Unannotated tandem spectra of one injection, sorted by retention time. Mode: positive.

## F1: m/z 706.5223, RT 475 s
Peak,M/Z,Abundance [%]
1,706.516,100
2,365.137,10
3,366.147,8
4,160.102,6
5,703.567,6
6,131.107,6
7,177.051,6
8,702.560,6
9,447.896,5
10,689.343,5
11,358.795,5
12,485.245,4
13,704.318,4
14,686.529,3
15,685.531,3

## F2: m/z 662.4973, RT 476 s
Peak,M/Z,Abundance [%]
1,662.488,100
2,145.122,42
3,217.176,12
4,650.515,11
5,289.238,11
6,659.541,10
7,642.533,10
8,649.524,9
9,541.399,8
10,433.348,8
11,494.341,6
12,107.008,6
13,239.990,6
14,160.107,6
15,658.526,6
16,361.294,5
17,233.202,5
18,505.415,5
19,540.855,5
20,111.040,5
21,133.084,5
22,415.021,5

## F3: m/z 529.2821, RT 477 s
Peak,M/Z,Abundance [%]
1,529.275,100
2,450.412,26
3,451.410,8
4,449.389,7
5,405.355,7
6,142.937,6
7,145.117,5
8,365.153,5
9,195.113,4
10,265.156,4
11,525.326,4
12,107.004,4
13,195.133,4
14,239.150,4
15,359.013,4
16,465.343,4
17,512.720,4
18,526.247,4
19,133.024,4
20,133.081,4
21,234.156,4
22,425.322,4

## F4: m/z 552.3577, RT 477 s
Peak,M/Z,Abundance [%]
1,427.337,100
2,471.363,33
3,428.346,25
4,327.190,15
5,507.295,15
6,283.177,13
7,472.371,13
8,508.306,13
9,528.010,11
10,194.151,10
11,223.058,9
12,473.346,9
13,174.137,8
14,186.018,8
15,293.156,8
16,133.085,8
17,300.063,8
18,406.226,8
19,509.987,8
20,468.032,7
21,509.291,6
22,429.334,5

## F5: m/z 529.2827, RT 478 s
Peak,M/Z,Abundance [%]
1,529.277,100
2,450.412,22
3,451.416,7
4,142.936,6
5,405.355,5
6,157.122,4
7,239.145,4
8,449.374,3
9,177.048,3
10,166.094,3
11,211.088,3
12,240.147,3
13,133.084,2
14,383.336,2
15,487.337,2
16,144.932,2
17,175.133,2
18,180.098,2
19,379.117,2
20,415.199,2
21,527.364,2
22,381.303,2

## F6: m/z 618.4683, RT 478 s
Peak,M/Z,Abundance [%]
1,618.461,100
2,530.284,29
3,538.493,28
4,195.052,26
5,283.177,25
6,497.391,25
7,102.065,23
8,537.383,23
9,616.426,23
10,177.111,21
11,355.248,21
12,162.992,20
13,233.171,20
14,531.291,19
15,116.083,15
16,538.455,15
17,532.271,14

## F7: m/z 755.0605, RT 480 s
Peak,M/Z,Abundance [%]
1,752.075,100
2,752.577,78
3,751.572,59
4,755.056,32
5,753.076,23
6,173.152,17
7,115.111,12
8,231.194,11
9,175.135,7
10,117.090,7
11,233.173,6
12,365.133,6
13,174.156,6
14,301.218,4
15,743.558,4
16,743.057,4
17,330.231,4
18,746.049,4
19,157.119,4
20,234.174,4
21,530.286,3
22,350.263,3

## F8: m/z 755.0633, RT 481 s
Peak,M/Z,Abundance [%]
1,752.073,100
2,751.571,82
3,752.574,62
4,755.052,44
5,753.077,21
6,117.090,14
7,115.113,13
8,173.152,13
9,231.191,8
10,233.175,6
11,752.421,5
12,369.259,5
13,743.061,4
14,175.134,4
15,269.718,4
16,429.272,4
17,529.274,4
18,601.443,3
19,371.236,3
20,743.553,3
21,751.982,3
22,620.451,3

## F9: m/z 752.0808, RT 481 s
Peak,M/Z,Abundance [%]
1,752.077,100
2,173.153,13
3,117.090,8
4,743.060,7
5,115.111,7
6,749.400,6
7,234.175,3
8,233.174,3
9,365.297,3
10,750.427,2
11,744.046,2
12,408.297,2
13,427.299,2
14,175.133,2
15,231.194,2
16,738.511,2
17,232.199,2
18,487.321,2
19,749.505,2
20,101.097,2
21,743.560,2
22,185.136,2

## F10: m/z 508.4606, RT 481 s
Peak,M/Z,Abundance [%]
1,427.338,100
2,428.340,23
3,508.455,22
4,283.173,13
5,463.395,13
6,467.793,12
7,429.345,12
8,464.409,8
9,243.173,8
10,483.813,8
11,217.142,7
12,151.095,7
13,463.265,7
14,429.285,7
15,133.089,7
16,365.122,7
17,377.323,7
18,425.143,7
19,127.957,6
20,337.112,6
21,373.056,6
22,466.369,6

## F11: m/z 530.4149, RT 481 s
Peak,M/Z,Abundance [%]
1,530.420,100
2,449.383,86
3,178.126,48
4,451.389,48
5,450.387,42
6,528.292,34
7,291.165,32
8,177.108,31
9,196.120,30
10,483.198,30
11,133.085,27
12,170.195,27
13,222.151,27
14,299.293,27
15,406.362,27
16,405.348,25
17,239.150,18

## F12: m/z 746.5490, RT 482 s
Peak,M/Z,Abundance [%]
1,173.151,100
2,744.066,83
3,743.055,78
4,743.562,65
5,231.193,47
6,233.172,44
7,115.109,31
8,289.237,24
9,746.542,23
10,270.217,21
11,117.089,19
12,744.567,17
13,272.192,16
14,269.716,15
15,232.198,14
16,298.737,14
17,385.803,12
18,250.213,12
19,327.758,12
20,359.263,12
21,116.113,12
22,291.213,11

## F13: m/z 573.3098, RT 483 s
Peak,M/Z,Abundance [%]
1,573.303,100
2,142.938,18
3,494.438,17
4,495.450,14
5,453.354,9
6,221.082,8
7,551.298,8
8,177.045,7
9,189.147,7
10,449.383,7
11,283.175,7
12,415.324,7
13,469.343,7
14,541.192,6
15,133.022,6
16,151.031,6
17,169.964,6
18,239.086,6
19,337.096,6
20,570.390,6
21,571.283,6
22,496.447,6

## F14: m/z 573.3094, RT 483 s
Peak,M/Z,Abundance [%]
1,573.303,100
2,494.440,17
3,495.443,10
4,142.940,7
5,449.387,5
6,469.347,4
7,470.351,3
8,453.353,3
9,176.139,3
10,537.484,3
11,493.418,3
12,160.950,3
13,239.099,3
14,369.814,3
15,511.438,3
16,144.932,3
17,311.946,3
18,237.067,2
19,241.103,2
20,261.105,2
21,493.350,2
22,494.372,2

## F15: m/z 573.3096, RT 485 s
Peak,M/Z,Abundance [%]
1,573.305,100
2,494.437,26
3,495.439,13
4,449.371,7
5,142.936,7
6,221.141,6
7,144.935,6
8,528.059,6
9,239.152,5
10,496.439,5
11,280.074,5
12,283.183,5
13,265.169,5
14,361.258,5
15,395.162,5
16,116.080,5
17,241.106,5
18,405.305,5
19,107.961,4
20,239.095,4
21,283.250,4
22,559.390,4

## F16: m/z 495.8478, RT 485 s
Peak,M/Z,Abundance [%]
1,484.348,100
2,495.842,87
3,492.863,70
4,493.361,58
5,493.862,54
6,484.851,50
7,485.349,46
8,214.149,28
9,173.153,26
10,233.176,22
11,231.194,20
12,115.112,16
13,243.175,14
14,311.226,12
15,301.711,12
16,371.234,12
17,369.248,11
18,359.264,11
19,175.129,11
20,485.849,10
21,429.284,9
22,301.224,9

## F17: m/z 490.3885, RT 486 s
Peak,M/Z,Abundance [%]
1,481.869,100
2,482.374,77
3,484.347,54
4,173.152,51
5,490.383,46
6,484.851,42
7,482.876,36
8,214.154,33
9,115.110,27
10,272.197,21
11,231.196,17
12,175.132,14
13,269.718,14
14,485.353,13
15,243.174,12
16,233.172,11
17,117.091,11
18,483.366,11
19,289.235,10
20,330.741,10
21,270.222,10
22,405.317,9

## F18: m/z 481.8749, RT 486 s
Peak,M/Z,Abundance [%]
1,173.151,100
2,481.871,53
3,231.194,37
4,269.719,32
5,117.088,28
6,214.152,24
7,233.172,24
8,174.151,22
9,347.277,22
10,115.112,21
11,405.312,19
12,272.196,18
13,250.203,17
14,270.215,17
15,175.135,16
16,243.173,16
17,289.237,14
18,473.352,14
19,234.176,12
20,185.132,11
21,188.849,11
22,298.738,11

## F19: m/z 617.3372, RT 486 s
Peak,M/Z,Abundance [%]
1,497.376,100
2,239.080,74
3,498.367,69
4,337.094,67
5,142.935,54
6,276.843,50
7,118.093,48
8,283.262,46
9,101.055,43
10,235.130,39
11,449.778,39
12,494.432,39
13,538.470,39
14,175.130,37
15,200.096,37
16,329.245,37
17,493.403,37
18,131.007,35
19,221.174,35
20,489.336,35
21,532.174,35
22,539.465,35

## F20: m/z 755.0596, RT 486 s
Peak,M/Z,Abundance [%]
1,752.075,100
2,752.577,67
3,751.572,56
4,755.055,44
5,753.074,24
6,173.153,21
7,115.111,11
8,743.047,6
9,117.090,6
10,743.565,6
11,365.141,5
12,231.195,4
13,371.241,4
14,233.173,4
15,744.056,3
16,175.130,3
17,369.265,3
18,485.343,3
19,675.460,3
20,617.331,3
21,313.192,3
22,307.764,3

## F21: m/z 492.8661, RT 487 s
Peak,M/Z,Abundance [%]
1,492.861,100
2,484.347,82
3,481.870,75
4,173.151,52
5,484.850,51
6,482.370,40
7,490.381,36
8,115.110,29
9,214.152,29
10,231.193,28
11,301.216,24
12,405.313,22
13,490.888,19
14,272.198,16
15,485.353,14
16,330.235,13
17,482.873,13
18,117.092,12
19,233.170,12
20,234.177,12
21,174.159,12
22,243.175,12

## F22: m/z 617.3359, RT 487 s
Peak,M/Z,Abundance [%]
1,617.327,100
2,538.467,16
3,497.386,11
4,494.442,8
5,537.370,7
6,193.039,7
7,221.073,6
8,495.448,6
9,539.475,5
10,361.256,5
11,427.310,5
12,142.937,5
13,498.378,5
14,513.380,4
15,207.103,4
16,469.344,4
17,285.131,4
18,499.404,4
19,265.102,3
20,343.314,3
21,227.205,3
22,239.086,3

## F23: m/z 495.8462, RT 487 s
Peak,M/Z,Abundance [%]
1,492.862,100
2,495.840,95
3,484.350,89
4,493.363,61
5,173.152,42
6,214.156,37
7,115.111,28
8,484.847,26
9,272.194,23
10,231.196,22
11,493.869,21
12,243.174,20
13,347.269,18
14,133.087,17
15,233.167,15
16,485.348,15
17,301.219,15
18,185.134,12
19,485.853,11
20,215.159,9
21,486.341,9
22,347.297,9

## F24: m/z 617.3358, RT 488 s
Peak,M/Z,Abundance [%]
1,617.329,100
2,538.466,21
3,497.383,10
4,539.469,9
5,239.083,6
6,283.107,5
7,498.380,5
8,142.935,5
9,513.366,5
10,221.132,4
11,449.318,4
12,537.429,4
13,265.096,3
14,195.055,3
15,151.028,3
16,309.130,3
17,361.264,3
18,493.413,3
19,178.113,3
20,199.092,3
21,255.224,3
22,107.009,3

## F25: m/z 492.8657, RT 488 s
Peak,M/Z,Abundance [%]
1,484.348,100
2,492.859,98
3,481.869,68
4,482.374,61
5,484.849,50
6,173.153,49
7,490.385,41
8,115.111,33
9,482.873,29
10,243.175,28
11,272.199,25
12,231.194,24
13,117.088,23
14,214.155,22
15,485.352,21
16,269.718,19
17,251.181,18
18,483.374,15
19,485.850,15
20,290.244,15
21,292.218,15
22,301.216,15

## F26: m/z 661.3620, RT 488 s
Peak,M/Z,Abundance [%]
1,661.357,100
2,541.404,19
3,538.469,13
4,542.410,10
5,142.935,8
6,616.449,7
7,265.100,7
8,283.107,7
9,405.297,6
10,469.353,5
11,537.443,5
12,239.084,5
13,272.185,5
14,309.124,5
15,247.139,4
16,581.517,4
17,583.502,4
18,294.260,4
19,531.367,4
20,611.426,4
21,620.406,4
22,131.007,4

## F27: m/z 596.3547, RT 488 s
Peak,M/Z,Abundance [%]
1,515.390,100
2,516.394,40
3,517.393,11
4,365.138,5
5,514.392,4
6,511.441,4
7,495.836,4
8,337.102,3
9,497.435,3
10,287.250,3
11,369.027,3
12,305.174,3
13,377.033,3
14,514.013,3
15,559.376,3
16,551.424,3
17,471.368,2
18,550.398,2
19,518.398,2

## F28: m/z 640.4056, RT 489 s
Peak,M/Z,Abundance [%]
1,559.419,100
2,560.417,35
3,515.391,33
4,561.430,12
5,516.393,10
6,365.128,6
7,181.132,6
8,559.343,5
9,594.921,5
10,597.392,5
11,596.896,5
12,560.787,5
13,419.883,5
14,599.387,5
15,557.472,4
16,387.802,4
17,397.196,4
18,515.236,4
19,217.200,4
20,423.341,4
21,470.099,4
22,513.959,4

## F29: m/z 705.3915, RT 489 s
Peak,M/Z,Abundance [%]
1,705.381,100
2,585.433,22
3,586.436,21
4,617.333,18
5,582.494,16
6,365.135,16
7,626.525,11
8,367.947,9
9,265.105,8
10,493.342,8
11,703.487,8
12,537.381,8
13,337.098,8
14,406.779,8
15,305.862,7
16,366.125,7
17,588.463,7
18,302.216,7
19,498.385,7
20,126.102,7
21,309.129,7
22,358.294,7

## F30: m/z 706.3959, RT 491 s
Peak,M/Z,Abundance [%]
1,706.387,100
2,585.435,79
3,586.433,18
4,365.131,14
5,309.124,10
6,265.102,8
7,239.084,8
8,587.441,7
9,142.940,6
10,541.403,5
11,321.275,5
12,582.483,5
13,449.323,5
14,583.492,5
15,585.529,5
16,243.182,4
17,210.124,4
18,293.197,4
19,627.516,4
20,283.113,4
21,361.272,4
22,381.295,4

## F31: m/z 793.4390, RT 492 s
Peak,M/Z,Abundance [%]
1,793.436,100
2,673.490,34
3,705.380,21
4,674.490,13
5,693.504,12
6,692.506,12
7,706.392,10
8,675.482,8
9,586.431,7
10,671.562,6
11,791.569,6
12,266.196,6
13,661.365,6
14,694.501,6
15,585.434,5
16,537.388,5
17,194.142,5
18,309.202,5
19,557.393,5
20,174.142,5
21,287.152,5
22,177.045,4

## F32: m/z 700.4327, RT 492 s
Peak,M/Z,Abundance [%]
1,603.442,100
2,604.447,37
3,585.434,27
4,605.457,10
5,619.418,10
6,239.085,8
7,313.201,5
8,621.421,5
9,300.190,5
10,447.302,5
11,679.444,5
12,683.404,5
13,321.905,5
14,283.112,5
15,293.231,5
16,415.268,5
17,89.057,4
18,316.241,4
19,327.142,4
20,342.912,4
21,453.467,4
22,261.166,4

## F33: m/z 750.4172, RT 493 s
Peak,M/Z,Abundance [%]
1,750.411,100
2,173.153,65
3,629.459,63
4,269.720,35
5,630.463,29
6,289.237,23
7,115.110,23
8,231.194,21
9,298.740,19
10,243.177,18
11,233.172,17
12,626.518,17
13,330.235,16
14,743.058,16
15,347.277,15
16,743.555,13
17,214.154,13
18,301.216,13
19,270.225,12
20,356.780,11
21,649.476,10
22,159.137,9

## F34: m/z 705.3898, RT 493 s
Peak,M/Z,Abundance [%]
1,705.383,100
2,585.432,28
3,586.435,9
4,239.085,5
5,625.487,4
6,626.519,4
7,601.432,3
8,365.132,3
9,587.441,3
10,283.109,2
11,603.447,2
12,541.408,2
13,265.103,1
14,604.441,1
15,299.294,1
16,195.061,1
17,537.369,1
18,405.298,1
19,142.937,1
20,287.147,1
21,617.323,1
22,243.116,1

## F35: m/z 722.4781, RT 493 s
Peak,M/Z,Abundance [%]
1,642.516,100
2,626.519,38
3,647.475,35
4,643.519,26
5,627.521,16
6,625.486,12
7,644.524,9
8,265.156,7
9,645.522,6
10,405.316,5
11,406.230,5
12,411.875,5
13,177.115,5
14,133.087,5
15,233.065,5
16,337.104,5
17,256.267,5
18,278.068,5
19,158.966,4
20,181.148,4
21,283.257,4
22,720.385,4

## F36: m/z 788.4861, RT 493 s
Peak,M/Z,Abundance [%]
1,691.494,100
2,692.499,54
3,705.380,18
4,693.503,15
5,673.480,9
6,687.542,7
7,688.544,5
8,706.395,5
9,663.444,4
10,674.472,3
11,664.455,3
12,785.316,3
13,707.475,3
14,585.424,3
15,239.087,3
16,648.474,3
17,686.541,2
18,571.421,2
19,504.930,2
20,618.718,2
21,729.579,2

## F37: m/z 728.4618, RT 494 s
Peak,M/Z,Abundance [%]
1,603.442,100
2,647.472,73
3,648.469,31
4,604.446,30
5,649.474,17
6,605.450,16
7,627.525,8
8,643.524,7
9,177.053,6
10,320.263,5
11,228.174,5
12,246.848,5
13,644.512,5
14,650.471,5
15,626.506,5
16,644.464,5
17,645.544,5
18,663.059,5
19,189.114,4
20,541.409,4
21,647.283,4
22,726.009,4

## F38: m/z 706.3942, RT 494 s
Peak,M/Z,Abundance [%]
1,706.388,100
2,585.432,71
3,586.435,30
4,365.138,12
5,239.084,10
6,625.483,9
7,366.135,9
8,142.940,9
9,605.447,9
10,331.169,8
11,587.435,8
12,541.408,8
13,283.112,7
14,265.101,7
15,626.442,6
16,261.121,5
17,287.150,5
18,453.361,5
19,253.110,5
20,542.427,5
21,267.176,4
22,309.128,4

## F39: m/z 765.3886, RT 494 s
Peak,M/Z,Abundance [%]
1,670.543,100
2,765.381,67
3,686.543,58
4,687.544,37
5,671.549,22
6,117.091,15
7,763.348,13
8,231.191,13
9,585.430,12
10,672.541,12
11,705.380,12
12,629.454,11
13,669.515,11
14,706.402,11
15,642.508,11
16,751.452,9
17,261.105,8
18,440.767,8
19,503.734,8
20,173.148,7
21,222.133,7
22,252.152,7

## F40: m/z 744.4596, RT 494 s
Peak,M/Z,Abundance [%]
1,647.468,100
2,648.473,32
3,173.152,24
4,629.461,14
5,289.235,9
6,214.154,9
7,175.131,8
8,231.193,7
9,405.318,7
10,115.109,7
11,649.475,7
12,117.089,6
13,233.175,6
14,347.277,6
15,243.170,6
16,185.133,5
17,241.202,5
18,269.715,4
19,261.210,4
20,174.158,4
21,298.742,4
22,159.134,3

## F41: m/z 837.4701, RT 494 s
Peak,M/Z,Abundance [%]
1,837.463,100
2,717.512,26
3,736.529,13
4,718.515,12
5,749.408,8
6,735.527,5
7,737.530,5
8,750.409,5
9,705.381,4
10,714.574,4
11,738.538,4
12,719.520,3
13,835.582,3
14,717.706,3
15,298.735,3
16,195.063,3
17,310.126,3
18,214.163,3
19,751.403,3
20,834.766,3
21,115.126,2
22,118.100,2

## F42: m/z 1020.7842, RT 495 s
Peak,M/Z,Abundance [%]
1,1020.774,100
2,117.088,8
3,793.441,8
4,749.403,7
5,196.100,6
6,231.199,6
7,1004.766,6
8,696.648,6
9,882.480,6
10,1018.093,5
11,837.431,5
12,406.318,5
13,175.131,5
14,184.884,5
15,689.488,5
16,1013.917,5
17,174.150,5
18,289.237,5
19,793.981,5
20,347.263,4
21,794.417,4
22,834.404,4

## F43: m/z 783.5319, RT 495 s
Peak,M/Z,Abundance [%]
1,686.538,100
2,691.497,100
3,687.544,41
4,669.512,17
5,688.542,14
6,707.466,13
7,692.501,10
8,437.296,9
9,298.741,8
10,374.278,8
11,315.188,7
12,367.268,7
13,389.280,7
14,684.573,7
15,365.122,7
16,407.248,7
17,687.677,7
18,754.010,7
19,780.954,7
20,177.107,6
21,561.753,6
22,779.665,6

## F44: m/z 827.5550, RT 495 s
Peak,M/Z,Abundance [%]
1,730.570,100
2,735.521,82
3,731.572,25
4,732.569,22
5,713.539,9
6,736.529,8
7,395.296,7
8,315.195,7
9,659.454,7
10,133.081,6
11,173.149,6
12,252.073,6
13,355.079,6
14,298.738,6
15,463.359,6
16,301.221,6
17,307.945,6
18,731.648,6
19,188.137,5
20,199.054,5
21,213.172,5
22,730.793,5

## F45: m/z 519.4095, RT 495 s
Peak,M/Z,Abundance [%]
1,510.890,100
2,519.403,73
3,511.393,68
4,513.369,53
5,173.151,52
6,513.869,29
7,115.111,28
8,117.090,19
9,269.718,17
10,512.402,15
11,214.153,14
12,243.176,12
13,270.213,12
14,231.196,11
15,298.736,11
16,175.131,9
17,511.896,8
18,289.237,8
19,299.238,7
20,328.256,7
21,357.284,7
22,299.736,7

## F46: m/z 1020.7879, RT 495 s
Peak,M/Z,Abundance [%]
1,1020.776,100
2,173.151,7
3,882.487,6
4,231.196,5
5,289.232,4
6,793.429,4
7,1003.754,4
8,423.330,3
9,249.203,3
10,881.492,3
11,347.279,3
12,348.294,2
13,159.135,2
14,198.869,2
15,233.171,2
16,1004.760,2
17,174.161,2
18,232.198,2
19,456.792,2
20,517.246,2
21,891.208,2
22,927.608,2

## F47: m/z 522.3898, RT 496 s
Peak,M/Z,Abundance [%]
1,510.891,100
2,519.904,72
3,511.391,70
4,513.369,66
5,519.402,54
6,173.154,50
7,513.874,43
8,511.894,38
9,520.404,38
10,231.196,32
11,269.715,23
12,115.111,20
13,174.154,18
14,514.369,17
15,330.232,15
16,117.093,15
17,512.392,15
18,116.116,14
19,175.132,14
20,243.177,13
21,487.314,13
22,214.158,12

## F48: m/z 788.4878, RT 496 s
Peak,M/Z,Abundance [%]
1,691.495,100
2,692.496,45
3,673.478,13
4,693.506,9
5,705.393,5
6,688.568,4
7,755.972,4
8,706.343,4
9,687.540,3
10,541.391,3
11,688.536,3
12,232.131,3
13,411.105,3
14,651.022,3
15,449.336,3
16,636.745,3
17,151.034,3
18,688.638,3
19,694.502,3
20,742.904,3
21,249.159,3
22,302.696,3

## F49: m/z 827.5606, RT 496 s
Peak,M/Z,Abundance [%]
1,730.564,100
2,735.524,79
3,731.572,45
4,736.524,21
5,732.571,18
6,713.544,12
7,269.732,12
8,531.418,11
9,359.062,10
10,538.430,10
11,177.112,10
12,654.502,10
13,217.036,9
14,693.498,9
15,714.451,9
16,786.181,9
17,825.428,9
18,314.201,9
19,189.144,8
20,231.191,8
21,309.185,8
22,338.289,8

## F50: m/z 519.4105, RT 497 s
Peak,M/Z,Abundance [%]
1,510.892,100
2,519.404,72
3,511.393,59
4,173.153,36
5,513.370,25
6,269.718,21
7,513.868,18
8,511.895,18
9,115.110,17
10,117.090,16
11,243.177,13
12,233.173,13
13,231.195,11
14,272.193,11
15,298.738,9
16,214.152,9
17,291.216,9
18,327.759,7
19,356.783,7
20,405.323,7
21,241.203,7
22,299.237,7

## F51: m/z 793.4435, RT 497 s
Peak,M/Z,Abundance [%]
1,793.435,100
2,673.487,32
3,674.489,14
4,713.552,8
5,691.488,8
6,693.508,7
7,692.500,7
8,124.999,5
9,173.155,5
10,676.482,5
11,791.585,4
12,184.887,4
13,310.137,4
14,675.491,4
15,715.532,4
16,771.444,4
17,546.985,4
18,537.379,4
19,575.349,4
20,239.084,3
21,450.310,3
22,481.312,3

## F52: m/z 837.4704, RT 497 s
Peak,M/Z,Abundance [%]
1,837.464,100
2,717.510,30
3,735.535,10
4,269.715,10
5,736.526,9
6,714.576,8
7,173.151,7
8,718.517,7
9,737.535,7
10,115.108,6
11,233.169,6
12,720.506,6
13,835.613,6
14,757.550,6
15,175.131,5
16,739.527,5
17,749.408,5
18,464.242,5
19,717.611,5
20,385.801,5
21,272.206,4
22,301.229,4

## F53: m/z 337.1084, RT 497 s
Peak,M/Z,Abundance [%]
1,337.103,100
2,136.080,6
3,107.967,5
4,217.101,5
5,105.019,5
6,335.177,5
7,91.045,5
8,319.279,4

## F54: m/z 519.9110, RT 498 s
Peak,M/Z,Abundance [%]
1,510.890,100
2,511.392,68
3,513.368,47
4,173.151,47
5,511.894,44
6,519.907,42
7,269.719,35
8,513.870,29
9,231.192,25
10,115.110,17
11,243.174,15
12,214.153,15
13,117.089,13
14,241.200,12
15,514.374,12
16,289.235,12
17,301.218,12
18,233.172,12
19,405.314,11
20,175.131,10
21,298.738,10
22,116.112,10

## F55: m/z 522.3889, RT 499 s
Peak,M/Z,Abundance [%]
1,522.381,100
2,173.153,57
3,510.892,57
4,513.368,54
5,513.869,45
6,519.403,44
7,519.903,43
8,511.390,41
9,272.194,25
10,115.111,21
11,520.407,18
12,511.891,17
13,231.196,14
14,214.155,13
15,298.738,12
16,117.090,11
17,514.374,10
18,243.177,10
19,233.173,9
20,174.156,8
21,212.175,8
22,269.719,8

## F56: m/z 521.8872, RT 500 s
Peak,M/Z,Abundance [%]
1,521.882,100
2,510.893,57
3,511.392,50
4,513.368,38
5,173.152,38
6,519.406,37
7,513.871,25
8,519.904,25
9,115.110,17
10,231.195,17
11,243.172,17
12,511.896,9
13,117.089,8
14,269.717,8
15,270.220,8
16,512.397,7
17,272.198,7
18,514.363,6
19,405.324,6
20,175.132,6
21,241.197,6
22,301.217,5

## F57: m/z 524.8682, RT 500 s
Peak,M/Z,Abundance [%]
1,521.881,100
2,522.379,85
3,173.151,57
4,513.868,56
5,524.861,51
6,522.883,47
7,514.374,35
8,513.367,27
9,231.192,22
10,214.153,21
11,272.195,20
12,487.315,20
13,243.174,19
14,311.217,16
15,272.695,12
16,392.755,11
17,503.355,11
18,523.230,11
19,313.197,10
20,387.278,10
21,522.984,10
22,331.241,9

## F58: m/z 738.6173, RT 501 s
Peak,M/Z,Abundance [%]
1,145.121,100
2,289.238,34
3,146.122,28
4,217.179,27
5,361.291,26
6,433.351,25
7,173.152,22
8,231.194,20
9,117.091,18
10,290.234,16
11,721.594,14
12,298.737,10
13,345.184,10
14,434.354,10
15,405.315,10
16,269.707,9
17,307.248,9
18,327.749,9
19,507.364,9
20,557.384,9
21,722.588,9
22,218.179,8

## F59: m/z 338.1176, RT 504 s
Peak,M/Z,Abundance [%]
1,337.104,100
2,338.102,28
3,337.202,6
4,338.201,6
5,338.353,5

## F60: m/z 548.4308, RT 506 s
Peak,M/Z,Abundance [%]
1,539.912,100
2,548.425,90
3,540.414,45
4,173.152,31
5,542.395,25
6,542.887,21
7,540.921,19
8,231.195,18
9,115.112,14
10,541.413,12
11,175.133,9
12,117.089,8
13,269.720,8
14,233.168,7
15,543.389,7
16,272.199,7
17,327.757,7
18,427.298,6
19,174.156,6
20,270.224,5
21,291.216,5
22,301.221,5

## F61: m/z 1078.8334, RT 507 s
Peak,M/Z,Abundance [%]
1,1078.820,100
2,233.168,6
3,177.027,6
4,290.985,5
5,173.148,5
6,559.903,5
7,893.994,5
8,928.623,5
9,1030.266,5
10,115.110,5
11,592.190,5
12,757.028,5
13,231.194,4
14,1062.775,4

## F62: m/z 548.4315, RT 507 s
Peak,M/Z,Abundance [%]
1,548.426,100
2,539.912,71
3,540.415,65
4,542.892,31
5,231.194,21
6,173.152,19
7,115.111,19
8,542.391,18
9,298.737,18
10,233.173,14
11,117.091,14
12,272.196,13
13,540.918,13
14,327.759,10
15,214.152,8
16,243.173,7
17,269.719,7
18,328.260,7
19,299.237,6
20,357.791,6
21,289.239,6
22,543.401,6

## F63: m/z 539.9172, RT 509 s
Peak,M/Z,Abundance [%]
1,539.912,100
2,173.153,87
3,117.090,44
4,231.194,37
5,289.233,29
6,405.318,29
7,298.742,28
8,115.111,28
9,299.239,20
10,233.172,19
11,327.759,19
12,330.239,17
13,243.174,17
14,422.357,16
15,203.162,15
16,269.719,15
17,116.115,14
18,272.200,14
19,328.257,14
20,347.274,14
21,175.129,12
22,234.184,11

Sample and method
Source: Homo sapiens
Mass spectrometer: maXis
Study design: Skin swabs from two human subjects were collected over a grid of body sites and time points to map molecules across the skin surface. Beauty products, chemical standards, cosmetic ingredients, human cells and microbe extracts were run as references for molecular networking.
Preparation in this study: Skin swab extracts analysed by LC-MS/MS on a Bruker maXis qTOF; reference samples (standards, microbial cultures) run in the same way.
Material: skin swab
Data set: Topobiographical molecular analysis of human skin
